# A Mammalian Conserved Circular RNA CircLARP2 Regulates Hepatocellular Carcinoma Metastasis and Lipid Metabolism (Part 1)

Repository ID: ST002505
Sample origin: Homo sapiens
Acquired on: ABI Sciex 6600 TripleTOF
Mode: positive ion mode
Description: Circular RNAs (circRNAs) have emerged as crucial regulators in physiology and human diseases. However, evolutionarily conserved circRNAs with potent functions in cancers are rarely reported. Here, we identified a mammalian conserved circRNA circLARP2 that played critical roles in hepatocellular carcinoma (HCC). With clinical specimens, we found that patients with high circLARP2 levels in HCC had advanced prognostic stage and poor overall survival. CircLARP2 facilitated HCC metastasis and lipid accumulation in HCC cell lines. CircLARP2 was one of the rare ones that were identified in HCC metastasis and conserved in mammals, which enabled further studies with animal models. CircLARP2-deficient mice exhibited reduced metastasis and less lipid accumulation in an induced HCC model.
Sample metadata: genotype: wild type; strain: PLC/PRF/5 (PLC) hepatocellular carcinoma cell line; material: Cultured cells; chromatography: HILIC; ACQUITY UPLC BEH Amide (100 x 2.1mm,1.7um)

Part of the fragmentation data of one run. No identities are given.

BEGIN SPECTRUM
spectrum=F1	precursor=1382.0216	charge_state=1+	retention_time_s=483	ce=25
Peak peak_mz intensity
1 184.073 100
2 678.506 12
3 704.521 13
4 1089.698 7
5 1090.702 33
END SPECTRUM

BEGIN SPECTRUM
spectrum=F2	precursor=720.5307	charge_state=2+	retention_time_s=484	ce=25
Peak peak_mz intensity
1 86.097 12
2 184.073 100
3 185.076 13
4 280.261 4
5 461.790 8
6 500.481 19
7 501.487 4
8 518.493 16
9 690.995 13
10 691.497 9
11 720.532 54
12 863.496 26
13 864.498 6
END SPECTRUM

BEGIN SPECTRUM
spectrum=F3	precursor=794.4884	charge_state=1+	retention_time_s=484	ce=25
Peak peak_mz intensity
1 86.097 16
2 146.981 49
3 184.073 49
4 185.076 5
5 521.455 21
6 543.437 52
7 667.429 49
8 726.503 100
END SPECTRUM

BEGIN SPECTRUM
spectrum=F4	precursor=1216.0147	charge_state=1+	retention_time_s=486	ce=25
Peak peak_mz intensity
1 86.097 4
2 184.073 100
3 704.521 21
END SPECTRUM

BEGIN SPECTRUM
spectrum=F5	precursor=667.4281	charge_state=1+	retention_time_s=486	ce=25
Peak peak_mz intensity
1 146.981 100
2 521.456 32
3 543.437 72
4 667.429 29
END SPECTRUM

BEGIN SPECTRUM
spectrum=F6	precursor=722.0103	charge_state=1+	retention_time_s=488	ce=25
Peak peak_mz intensity
1 86.097 8
2 184.073 100
3 185.077 8
4 450.298 5
5 476.312 6
6 722.014 9
END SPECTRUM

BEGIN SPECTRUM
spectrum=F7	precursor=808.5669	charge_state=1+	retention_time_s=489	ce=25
Peak peak_mz intensity
1 86.097 4
2 95.086 4
3 184.073 100
4 623.502 60
END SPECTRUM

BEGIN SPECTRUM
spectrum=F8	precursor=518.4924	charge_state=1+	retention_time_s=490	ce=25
Peak peak_mz intensity
1 95.086 5
2 152.070 5
3 250.252 9
4 256.263 5
5 262.252 100
6 264.268 11
7 280.263 29
8 500.482 55
9 518.492 53
END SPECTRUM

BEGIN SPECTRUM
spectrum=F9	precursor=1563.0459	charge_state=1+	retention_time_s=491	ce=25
Peak peak_mz intensity
1 86.097 5
2 146.981 7
3 184.073 100
4 704.522 20
5 726.503 7
6 727.501 8
7 728.514 4
END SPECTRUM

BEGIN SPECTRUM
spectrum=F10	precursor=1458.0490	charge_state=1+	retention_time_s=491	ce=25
Peak peak_mz intensity
1 86.097 4
2 184.073 100
3 704.521 11
4 754.536 11
5 1458.047 4
END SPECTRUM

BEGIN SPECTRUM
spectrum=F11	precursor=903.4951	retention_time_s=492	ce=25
Peak peak_mz intensity
1 286.990 100
2 305.000 5
3 339.289 5
4 340.293 4
5 626.521 20
6 903.494 74
END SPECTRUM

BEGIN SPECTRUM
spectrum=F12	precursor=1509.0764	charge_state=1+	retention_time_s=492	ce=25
Peak peak_mz intensity
1 86.097 5
2 184.073 100
3 185.077 7
4 704.522 4
5 805.558 4
END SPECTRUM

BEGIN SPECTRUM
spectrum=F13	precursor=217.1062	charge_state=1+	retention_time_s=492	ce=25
Peak peak_mz intensity
1 83.049 3
2 83.086 3
3 89.060 7
4 101.060 4
5 111.044 25
6 119.085 3
7 121.101 3
8 129.054 8
9 133.101 5
10 135.117 4
11 143.070 6
12 147.116 5
13 155.070 69
14 161.132 4
15 173.080 63
16 199.095 9
17 217.106 100
END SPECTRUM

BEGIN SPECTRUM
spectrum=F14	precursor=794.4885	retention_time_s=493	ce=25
Peak peak_mz intensity
1 86.097 9
2 146.981 14
3 184.073 100
4 185.076 14
5 521.455 6
6 543.437 15
7 667.430 10
8 726.503 19
END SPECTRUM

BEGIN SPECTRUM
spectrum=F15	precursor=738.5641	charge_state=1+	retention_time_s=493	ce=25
Peak peak_mz intensity
1 184.073 100
2 738.557 8
END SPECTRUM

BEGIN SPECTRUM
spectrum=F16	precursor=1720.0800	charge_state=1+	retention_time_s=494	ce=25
Peak peak_mz intensity
1 81.070 7
2 86.097 7
3 95.086 12
4 105.070 6
5 109.101 9
6 146.981 10
7 184.073 11
8 265.252 7
9 313.272 17
10 314.275 7
11 339.289 32
12 575.501 100
13 599.498 16
14 600.506 23
15 601.507 8
16 625.518 71
17 649.518 47
18 650.523 48
END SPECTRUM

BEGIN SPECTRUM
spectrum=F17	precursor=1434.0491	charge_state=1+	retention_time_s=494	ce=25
Peak peak_mz intensity
1 184.073 100
2 704.521 12
3 730.537 12
4 1434.051 4
END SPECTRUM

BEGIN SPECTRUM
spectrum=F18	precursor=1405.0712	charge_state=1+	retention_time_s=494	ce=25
Peak peak_mz intensity
1 184.073 100
2 701.561 5
3 704.521 7
END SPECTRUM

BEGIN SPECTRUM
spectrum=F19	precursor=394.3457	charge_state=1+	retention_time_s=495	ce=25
Peak peak_mz intensity
1 394.346 100
END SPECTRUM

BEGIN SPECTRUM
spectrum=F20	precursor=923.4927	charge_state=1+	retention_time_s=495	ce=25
Peak peak_mz intensity
1 280.975 3
2 298.990 28
3 316.994 5
4 339.222 4
5 339.289 22
6 343.194 39
7 361.274 3
8 399.220 5
9 457.202 3
10 475.213 15
11 479.186 9
12 545.219 3
13 567.200 3
14 585.213 3
15 637.264 4
16 659.251 3
17 779.446 4
18 923.495 100
END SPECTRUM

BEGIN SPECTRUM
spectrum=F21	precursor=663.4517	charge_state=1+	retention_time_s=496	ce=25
Peak peak_mz intensity
1 184.073 32
2 185.076 6
3 439.203 20
4 495.265 100
5 551.327 78
6 607.390 47
7 663.444 12
END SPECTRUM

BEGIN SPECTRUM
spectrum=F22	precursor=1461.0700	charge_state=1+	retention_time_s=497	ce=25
Peak peak_mz intensity
1 184.073 100
2 185.077 7
3 730.537 15
4 731.540 15
5 1461.070 5
END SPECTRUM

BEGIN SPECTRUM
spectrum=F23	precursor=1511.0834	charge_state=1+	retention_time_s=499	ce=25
Peak peak_mz intensity
1 184.073 100
2 185.077 6
3 730.537 7
4 731.540 6
5 780.552 7
6 781.555 7
END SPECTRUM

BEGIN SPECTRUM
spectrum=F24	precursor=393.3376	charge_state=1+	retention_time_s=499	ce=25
Peak peak_mz intensity
1 322.252 100
2 393.340 16
END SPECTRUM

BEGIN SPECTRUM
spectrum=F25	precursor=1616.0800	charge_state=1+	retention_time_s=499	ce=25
Peak peak_mz intensity
1 184.073 100
2 185.077 6
3 730.536 12
4 731.541 11
END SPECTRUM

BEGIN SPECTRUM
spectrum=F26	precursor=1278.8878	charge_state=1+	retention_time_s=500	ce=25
Peak peak_mz intensity
1 339.289 28
2 394.346 100
3 625.518 63
END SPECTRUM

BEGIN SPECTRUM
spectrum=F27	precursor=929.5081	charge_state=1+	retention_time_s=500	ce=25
Peak peak_mz intensity
1 286.990 100
2 305.000 4
3 929.510 78
END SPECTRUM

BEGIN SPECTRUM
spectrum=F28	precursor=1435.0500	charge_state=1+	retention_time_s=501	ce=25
Peak peak_mz intensity
1 184.073 100
2 185.076 7
3 704.521 7
4 705.524 7
5 730.536 6
6 731.539 6
7 1435.055 5
END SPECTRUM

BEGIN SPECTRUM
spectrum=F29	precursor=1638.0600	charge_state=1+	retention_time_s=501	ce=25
Peak peak_mz intensity
1 86.097 29
2 146.981 68
3 184.073 21
4 476.311 8
5 547.472 16
6 548.473 12
7 569.453 62
8 570.457 41
9 693.444 46
10 694.448 36
11 752.518 100
12 753.522 81
END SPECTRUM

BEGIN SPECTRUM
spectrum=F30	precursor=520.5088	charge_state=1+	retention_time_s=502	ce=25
Peak peak_mz intensity
1 81.070 5
2 83.086 9
3 89.060 5
4 93.070 6
5 95.086 9
6 97.101 5
7 121.101 8
8 133.086 6
9 135.117 5
10 184.073 14
11 252.268 7
12 256.264 7
13 264.268 83
14 280.263 35
15 282.279 14
16 502.497 99
17 520.508 100
END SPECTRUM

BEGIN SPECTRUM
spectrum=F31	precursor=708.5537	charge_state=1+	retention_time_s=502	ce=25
Peak peak_mz intensity
1 184.073 100
2 708.551 7
END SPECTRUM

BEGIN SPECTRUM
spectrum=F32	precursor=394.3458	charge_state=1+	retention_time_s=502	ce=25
Peak peak_mz intensity
1 394.346 100
END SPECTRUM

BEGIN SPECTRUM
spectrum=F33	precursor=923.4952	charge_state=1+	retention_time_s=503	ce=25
Peak peak_mz intensity
1 298.991 27
2 316.994 5
3 339.220 3
4 339.289 25
5 343.194 37
6 361.273 4
7 399.220 7
8 457.203 4
9 475.213 18
10 479.188 9
11 497.197 3
12 545.218 3
13 567.202 4
14 585.217 3
15 637.266 3
16 641.238 3
17 779.451 5
18 923.494 100
END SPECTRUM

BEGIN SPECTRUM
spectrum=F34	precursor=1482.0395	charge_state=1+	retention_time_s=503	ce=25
Peak peak_mz intensity
1 86.097 16
2 146.981 36
3 184.073 9
4 198.088 5
5 547.471 14
6 569.453 58
7 693.445 46
8 752.518 100
9 1482.047 7
END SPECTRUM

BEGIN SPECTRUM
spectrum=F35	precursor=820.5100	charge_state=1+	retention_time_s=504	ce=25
Peak peak_mz intensity
1 86.097 19
2 146.982 46
3 184.073 31
4 538.185 5
5 547.471 18
6 569.453 62
7 693.445 50
8 752.518 100
9 761.444 4
END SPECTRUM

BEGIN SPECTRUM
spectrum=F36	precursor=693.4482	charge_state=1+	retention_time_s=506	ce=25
Peak peak_mz intensity
1 146.981 36
2 184.073 100
3 185.077 17
4 547.471 11
5 569.453 35
END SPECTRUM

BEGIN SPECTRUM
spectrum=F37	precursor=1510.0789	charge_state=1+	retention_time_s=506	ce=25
Peak peak_mz intensity
1 86.097 6
2 184.073 100
3 730.537 11
4 780.552 12
5 1510.079 4
END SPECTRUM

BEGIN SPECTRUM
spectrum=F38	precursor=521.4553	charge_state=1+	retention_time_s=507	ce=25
Peak peak_mz intensity
1 81.070 14
2 83.086 11
3 85.102 9
4 95.086 22
5 97.101 11
6 109.101 13
7 111.117 7
8 121.101 9
9 123.117 9
10 135.117 8
11 137.132 5
12 149.132 4
13 211.205 11
14 237.221 9
15 264.269 3
16 265.274 3
17 503.501 6
18 521.454 100
END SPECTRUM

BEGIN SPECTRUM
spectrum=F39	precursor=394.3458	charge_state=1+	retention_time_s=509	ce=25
Peak peak_mz intensity
1 394.347 100
2 394.404 16
END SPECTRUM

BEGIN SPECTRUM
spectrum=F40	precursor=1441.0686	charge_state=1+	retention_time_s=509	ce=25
Peak peak_mz intensity
1 86.097 23
2 146.982 27
3 184.073 5
4 198.089 6
5 528.474 74
6 547.470 8
7 569.453 33
8 652.466 96
9 693.445 29
10 711.540 100
11 752.519 65
12 1441.076 8
END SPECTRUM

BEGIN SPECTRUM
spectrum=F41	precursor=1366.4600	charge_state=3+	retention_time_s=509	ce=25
Peak peak_mz intensity
1 169.134 11
2 184.073 32
3 349.186 22
4 377.181 64
5 378.186 9
6 425.220 9
7 432.223 100
8 433.224 20
9 480.227 8
10 482.274 10
11 508.222 75
12 509.224 20
13 595.361 9
14 676.344 11
15 704.340 16
16 708.444 7
17 1696.989 11
18 1697.493 8
END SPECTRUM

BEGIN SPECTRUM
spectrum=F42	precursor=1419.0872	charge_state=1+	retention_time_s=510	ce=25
Peak peak_mz intensity
1 184.073 100
2 689.557 5
3 730.537 9
END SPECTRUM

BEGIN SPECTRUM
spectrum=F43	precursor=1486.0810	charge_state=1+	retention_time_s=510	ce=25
Peak peak_mz intensity
1 86.097 5
2 184.073 100
3 730.537 10
4 756.552 10
END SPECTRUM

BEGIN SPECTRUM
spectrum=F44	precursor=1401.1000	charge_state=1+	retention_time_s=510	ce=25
Peak peak_mz intensity
1 86.096 23
2 146.981 10
3 184.073 6
4 198.089 6
5 528.474 74
6 529.477 56
7 652.466 98
8 653.470 83
9 711.540 100
10 712.543 99
11 1401.093 8
END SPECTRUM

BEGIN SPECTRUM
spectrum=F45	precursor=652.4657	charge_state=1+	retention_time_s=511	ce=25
Peak peak_mz intensity
1 146.981 17
2 528.474 100
3 652.461 51
END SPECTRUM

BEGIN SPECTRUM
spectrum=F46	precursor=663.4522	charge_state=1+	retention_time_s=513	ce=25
Peak peak_mz intensity
1 184.073 100
2 185.077 15
3 439.203 5
4 495.265 25
5 522.460 7
6 551.327 20
7 607.390 11
END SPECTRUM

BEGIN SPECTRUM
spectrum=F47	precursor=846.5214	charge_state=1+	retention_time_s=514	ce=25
Peak peak_mz intensity
1 86.097 21
2 146.982 46
3 184.073 26
4 264.268 11
5 265.272 11
6 340.949 4
7 573.485 18
8 595.469 69
9 719.461 55
10 778.535 100
11 787.453 5
END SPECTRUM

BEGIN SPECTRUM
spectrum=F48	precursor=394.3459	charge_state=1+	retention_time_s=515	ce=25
Peak peak_mz intensity
1 394.347 100
2 394.404 16
END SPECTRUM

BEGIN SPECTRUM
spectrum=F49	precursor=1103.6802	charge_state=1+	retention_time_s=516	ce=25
Peak peak_mz intensity
1 86.097 1
2 146.982 1
3 184.073 1
4 900.600 7
5 1103.679 100
END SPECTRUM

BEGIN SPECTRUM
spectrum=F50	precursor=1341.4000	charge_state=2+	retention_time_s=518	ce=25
Peak peak_mz intensity
1 183.149 61
2 211.144 87
3 298.154 35
4 310.212 100
5 315.181 46
6 373.280 55
7 381.249 65
8 438.269 40
9 494.331 36
10 537.336 78
11 559.360 65
12 636.408 51
13 650.422 51
14 672.443 35
15 763.507 63
16 862.573 47
17 933.614 52
18 990.635 34
END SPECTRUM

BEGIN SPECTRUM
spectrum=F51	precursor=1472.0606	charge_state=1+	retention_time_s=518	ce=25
Peak peak_mz intensity
1 86.097 4
2 184.073 100
3 692.521 10
4 780.552 10
END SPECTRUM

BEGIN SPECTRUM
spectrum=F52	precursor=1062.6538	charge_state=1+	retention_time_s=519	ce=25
Peak peak_mz intensity
1 900.600 11
2 1062.652 100
END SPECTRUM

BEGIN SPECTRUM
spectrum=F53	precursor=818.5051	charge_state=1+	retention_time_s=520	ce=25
Peak peak_mz intensity
1 86.097 4
2 184.073 100
END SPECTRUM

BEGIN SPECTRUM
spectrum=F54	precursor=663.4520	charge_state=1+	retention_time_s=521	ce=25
Peak peak_mz intensity
1 184.073 53
2 185.077 8
3 439.202 17
4 495.265 100
5 522.459 7
6 551.327 71
7 607.389 46
8 663.451 11
END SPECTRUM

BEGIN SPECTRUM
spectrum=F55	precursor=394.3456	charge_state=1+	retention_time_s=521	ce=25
Peak peak_mz intensity
1 394.346 100
2 394.403 11
END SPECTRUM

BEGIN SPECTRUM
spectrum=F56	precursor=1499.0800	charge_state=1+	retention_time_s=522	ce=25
Peak peak_mz intensity
1 86.097 5
2 184.073 100
3 185.076 6
4 718.538 6
5 719.542 5
6 780.552 7
7 781.554 6
END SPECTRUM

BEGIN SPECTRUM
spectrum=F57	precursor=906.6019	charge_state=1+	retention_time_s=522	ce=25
Peak peak_mz intensity
1 95.086 4
2 184.073 15
3 283.018 4
4 286.990 24
5 339.289 14
6 355.067 4
7 601.518 100
END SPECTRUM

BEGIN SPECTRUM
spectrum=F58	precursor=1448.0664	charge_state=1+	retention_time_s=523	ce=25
Peak peak_mz intensity
1 184.073 100
2 718.537 11
3 730.537 11
4 1448.064 5
END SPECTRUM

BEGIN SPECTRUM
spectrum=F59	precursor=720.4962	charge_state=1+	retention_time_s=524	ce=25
Peak peak_mz intensity
1 184.073 100
2 185.076 23
3 186.077 8
END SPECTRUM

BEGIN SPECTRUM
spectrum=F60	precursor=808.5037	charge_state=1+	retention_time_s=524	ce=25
Peak peak_mz intensity
1 86.097 4
2 184.073 100
3 185.076 14
4 186.077 5
END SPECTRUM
